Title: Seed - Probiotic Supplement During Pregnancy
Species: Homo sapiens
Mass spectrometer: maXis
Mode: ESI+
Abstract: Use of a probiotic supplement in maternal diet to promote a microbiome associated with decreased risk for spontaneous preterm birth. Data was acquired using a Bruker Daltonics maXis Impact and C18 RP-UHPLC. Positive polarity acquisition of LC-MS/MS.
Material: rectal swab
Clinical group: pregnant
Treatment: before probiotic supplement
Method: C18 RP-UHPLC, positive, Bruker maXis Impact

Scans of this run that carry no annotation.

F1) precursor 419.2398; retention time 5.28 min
95.0502 5
127.0346 6
289.1772 5
361.2356 5
417.2608 43
419.2427 100

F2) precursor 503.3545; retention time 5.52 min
95.0503 3
109.1008 2
265.1470 4
346.2136 2
363.1265 2
381.1414 3
417.1671 2
445.3126 2
485.3217 2
501.2793 7
501.3336 15
503.3528 100

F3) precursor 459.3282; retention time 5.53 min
201.1251 3
355.2100 3
359.2169 3
457.2591 3
457.3099 14
459.3289 100

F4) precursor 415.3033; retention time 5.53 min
105.0336 4
119.0855 5
163.0768 4
217.0859 4
359.2237 7
389.2222 11
413.1927 4
413.2849 17
415.3037 100

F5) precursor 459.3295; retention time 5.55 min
157.0972 3
191.1065 3
215.0512 3
275.1624 3
401.2301 3
441.3141 3
457.2515 6
457.3120 25
459.3295 100

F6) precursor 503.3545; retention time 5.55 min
125.0993 2
183.1174 2
500.2928 2
501.2384 3
501.2878 7
501.3412 14
503.3557 100

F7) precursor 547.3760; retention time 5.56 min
97.0994 7
107.0855 4
125.0949 17
143.1075 3
171.1006 14
189.1092 3
217.1430 5
227.1283 3
245.1379 5
307.0954 2
359.2419 8
369.2278 6
387.2381 9
489.3163 3
511.3286 4
529.3402 4
545.3482 18
547.3793 100

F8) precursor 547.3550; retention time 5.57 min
97.1021 17
125.0959 60
126.0973 15
135.0784 13
143.1070 23
171.1014 47
189.1115 33
217.1433 28
227.1275 21
245.1371 19
337.1054 11
359.2412 27
369.2275 32
387.2400 38
431.2776 15
529.3333 17
530.3498 11
545.3539 100

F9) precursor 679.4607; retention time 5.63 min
211.0930 5
267.1214 4
337.1008 6
337.2342 6
338.2375 3
365.1338 10
367.1926 4
369.1710 4
371.1842 4
437.2115 6
493.2487 8
538.2903 4
645.2872 4
676.4269 5
677.3171 4
677.3508 4
677.4450 22
679.4601 100

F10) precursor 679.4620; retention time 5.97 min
337.1053 93
338.1112 23
362.2302 4
363.1776 6
363.2146 7
365.1360 100
365.1970 14
365.2310 13
365.2675 6
366.1393 22
366.2350 4
367.1441 5
367.1664 7
677.4419 22
679.4604 85

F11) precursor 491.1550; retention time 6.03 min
105.0333 72
106.0376 6
149.0596 100
150.0628 10
160.9909 16
179.0018 14
197.0122 9
215.0233 6
249.0436 10
267.0546 10
285.0653 5
334.0966 93
335.0997 11
345.0665 4
371.0815 22
389.0922 8
475.1081 58
476.1107 14

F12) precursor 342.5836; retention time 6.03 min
77.0385 4
105.0332 100
106.0354 9
149.0599 58
150.0620 8
150.9829 5
163.0740 7
176.9993 8
182.9753 7
194.9744 8
196.9567 6
212.9840 11
220.9912 10
238.9997 7
265.0157 8
283.0265 9
340.2496 4
340.3634 4

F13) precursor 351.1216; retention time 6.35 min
91.0536 3
179.0486 3
233.0696 3
243.1676 3
293.1841 4
311.1890 14
329.2119 3
351.1214 100

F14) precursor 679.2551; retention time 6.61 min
335.2194 8
337.1064 100
338.1102 23
365.1377 69
366.1432 19
371.1686 8
617.4285 4
637.3854 4
676.3980 9
677.4220 9

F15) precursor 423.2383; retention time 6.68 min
105.0326 4
121.0999 7
122.0188 5
265.2550 6
319.1949 40
321.1691 13
322.3052 4
337.2060 62
338.2117 17
349.1603 9
355.2179 13
356.2220 4
365.1501 7
401.1704 6
407.3363 4
419.1795 7
421.2656 8
423.2360 100

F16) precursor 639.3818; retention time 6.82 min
89.0598 2
133.0867 3
177.1135 2
319.1956 3
320.2004 3
321.2419 1
337.2084 6
338.2122 6
343.2245 9
355.2153 2
356.2211 2
365.1370 4
366.1418 4
367.1439 2
636.4399 4
637.3744 4
637.7078 5
639.3787 100

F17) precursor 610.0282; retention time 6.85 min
89.0604 2
133.0850 4
144.0766 2
177.1136 2
241.2174 2
317.2143 5
321.2442 3
363.1842 2
451.2339 1
512.6157 2
566.0028 2
595.3575 2
606.4340 29
607.4351 28
608.0223 9
608.3574 5
608.4359 8
610.0259 100

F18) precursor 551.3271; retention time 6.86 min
89.0603 4
121.0656 2
133.0867 5
144.0780 1
147.0818 2
177.1116 2
199.0935 2
233.0733 1
247.2075 3
271.1501 2
407.2036 2
419.2282 1
451.2316 2
495.2650 1
548.3769 2
549.3189 17
549.6537 11
551.3251 100

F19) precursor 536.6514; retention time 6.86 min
89.0602 4
121.0665 3
133.0863 5
177.1134 2
247.2070 2
407.2066 2
451.2360 3
495.2580 2
533.3829 2
534.3412 39
534.6428 19
534.8443 24
534.9774 13
536.6495 100

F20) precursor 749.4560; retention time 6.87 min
89.0599 2
102.0676 1
124.0809 1
133.0865 3
165.0914 1
177.1126 1
247.2077 1
291.2340 1
746.4438 1
746.9498 1
747.4553 1
749.4537 100

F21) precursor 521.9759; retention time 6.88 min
89.0599 4
121.0658 5
133.0856 4
199.0928 2
233.0718 2
247.2082 2
277.0965 2
375.2017 2
407.2044 2
451.2312 4
463.2533 3
495.2574 2
518.3791 5
519.3807 23
519.9675 24
520.3021 15
520.3830 3
521.9737 100

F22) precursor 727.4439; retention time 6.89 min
89.0602 2
121.0657 1
133.0869 3
177.1131 1
247.2072 1
291.2332 1
684.3903 1
724.4323 1
724.9388 1
727.4424 100

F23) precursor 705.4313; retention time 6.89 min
89.0602 1
121.0656 1
133.0865 2
177.1138 1
247.2072 1
291.2354 1
365.1409 1
662.3781 1
702.4177 1
702.9199 1
703.4179 1
705.4288 100

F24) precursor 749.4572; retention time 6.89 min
89.0597 1
121.0644 1
133.0868 1
177.1146 1
247.2062 1
291.2342 1
746.4556 1
746.9544 1
747.4575 1
749.4553 100

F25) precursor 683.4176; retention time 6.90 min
89.0607 1
102.0678 1
121.0653 1
133.0864 2
177.1134 1
247.2071 1
291.2340 1
640.3604 1
680.4075 1
680.9073 1
681.4111 1
683.4151 100

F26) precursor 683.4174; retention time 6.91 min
89.0598 1
133.0870 2
177.1133 1
247.2088 1
291.2348 1
385.1843 1
680.4058 1
680.9080 1
681.4115 1
683.4163 100

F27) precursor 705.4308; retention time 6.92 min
89.0607 1
121.0659 1
133.0865 2
177.1144 1
247.2059 1
291.2365 1
365.1393 2
639.3893 1
649.4532 1
661.9026 1
702.4225 1
702.9202 1
703.4279 1
705.4300 100

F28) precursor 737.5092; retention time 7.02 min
734.4482 2
734.9482 1
735.4582 1
737.5091 100

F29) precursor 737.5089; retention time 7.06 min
133.0888 1
319.2231 1
341.2107 2
385.1826 1
697.3932 1
734.4484 19
734.9518 14
735.4516 9
735.9539 2
737.5092 100

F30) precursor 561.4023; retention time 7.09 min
560.3535 1
560.8553 1
561.4023 100

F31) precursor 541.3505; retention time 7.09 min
89.0606 1
102.0669 1
133.0860 2
177.1129 1
538.3416 2
538.8401 2
539.3554 1
541.3499 100

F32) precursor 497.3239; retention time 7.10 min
89.0603 2
133.0860 3
379.1657 1
397.1795 1
415.1865 1
433.1947 1
477.2994 1
494.3127 3
494.8168 3
495.3187 2
497.3233 100

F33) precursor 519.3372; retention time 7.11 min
517.3757 100
519.3368 79

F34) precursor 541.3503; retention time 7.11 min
89.0601 1
133.0866 2
177.1127 1
538.3438 1
538.8445 2
539.3513 1
541.3502 100

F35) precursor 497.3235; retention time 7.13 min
89.0599 2
133.0861 2
177.1124 1
379.1678 1
415.1838 1
494.3120 4
494.8126 2
495.3175 1
497.3229 100

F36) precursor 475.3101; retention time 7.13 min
472.2996 4
473.3485 100
475.3093 85

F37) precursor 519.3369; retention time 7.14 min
516.3288 2
516.8300 2
517.3757 43
519.3362 100

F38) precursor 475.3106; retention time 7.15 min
472.3018 5
472.8024 3
473.3490 58
475.3103 100

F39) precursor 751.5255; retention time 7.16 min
751.5250 100

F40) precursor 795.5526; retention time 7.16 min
795.5522 100

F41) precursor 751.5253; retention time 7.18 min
751.5253 100

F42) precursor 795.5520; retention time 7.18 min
795.5520 100

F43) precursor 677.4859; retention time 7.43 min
355.2783 1
619.4476 1
675.4590 2
677.4855 100

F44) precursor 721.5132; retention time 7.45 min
719.4741 1
721.5123 100

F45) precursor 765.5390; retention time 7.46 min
445.2363 4
446.2386 1
765.5397 100

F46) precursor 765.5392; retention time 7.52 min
763.5201 1
765.5392 100

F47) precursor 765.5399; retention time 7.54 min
763.5143 1
765.5396 100

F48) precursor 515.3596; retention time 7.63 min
142.9395 2
347.2192 1
371.2412 1
397.2033 1
399.2919 1
425.3320 1
435.3042 2
443.3433 2
457.3564 2
473.3154 1
477.3289 2
512.3424 9
512.8560 1
513.2803 1
513.3627 8
515.3580 100

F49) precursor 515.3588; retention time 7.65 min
89.0610 2
236.9573 2
293.0221 1
399.3093 1
425.3229 1
443.3362 2
455.3149 1
457.3581 2
512.3470 8
513.2757 1
513.3612 13
515.3593 100

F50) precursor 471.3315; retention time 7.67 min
147.1216 2
169.0131 3
381.2977 2
399.3117 4
407.3293 2
413.3248 2
435.3254 3
453.3487 2
468.3166 5
469.3306 17
471.3322 100

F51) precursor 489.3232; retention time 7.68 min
209.0779 27
423.3288 10
469.3339 35
470.3352 8
487.3632 100
489.3248 28

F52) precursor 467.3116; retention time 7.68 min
121.1030 9
133.0866 5
157.1026 6
185.1341 8
303.1862 6
379.2605 8
399.3141 6
409.3166 5
451.3118 6
465.2397 8
465.3007 100
467.3124 98

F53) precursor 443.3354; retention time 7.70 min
109.0995 2
111.0807 2
121.1009 2
145.1006 1
147.1191 2
159.1168 2
171.1192 1
175.1476 1
189.1687 2
203.1758 1
213.1631 1
233.1549 1
373.2675 1
389.1665 1
425.3070 1
441.2300 2
441.3259 4
443.3362 100

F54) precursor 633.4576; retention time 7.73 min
261.1079 3
262.1148 3
337.1037 1
410.1314 2
508.1978 2
630.2424 8
630.4257 4
631.2446 5
631.4218 36
633.4586 100

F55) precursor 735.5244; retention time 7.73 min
615.4284 3
616.4315 2
631.3965 1
689.3484 1
732.1129 1
732.4365 1
732.4893 2
733.3989 1
733.5012 3
735.5251 100

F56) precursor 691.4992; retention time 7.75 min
227.1267 1
337.1070 1
348.8416 1
395.3683 1
688.4676 1
689.4092 1
689.4808 2
691.4980 100

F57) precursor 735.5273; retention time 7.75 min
337.1106 1
421.2557 1
615.4280 1
616.4355 1
732.4897 2
733.4069 1
733.5102 2
735.5257 100

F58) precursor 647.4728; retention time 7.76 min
129.0172 1
133.0855 1
337.1056 2
527.3981 2
528.4031 1
644.4019 1
644.4424 1
645.4437 2
647.4725 100

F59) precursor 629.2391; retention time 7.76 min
190.0226 4
243.1006 6
261.1104 47
262.1135 17
337.1036 4
409.1273 38
410.1338 14
411.1440 4
507.2007 20
508.2066 7
545.3992 5
546.4109 24
547.4091 4
592.3926 5
592.8792 6
626.4017 7
627.4129 15
629.2379 100

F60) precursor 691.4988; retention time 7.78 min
133.0860 1
571.4214 1
688.4704 1
689.4873 1
691.4996 100
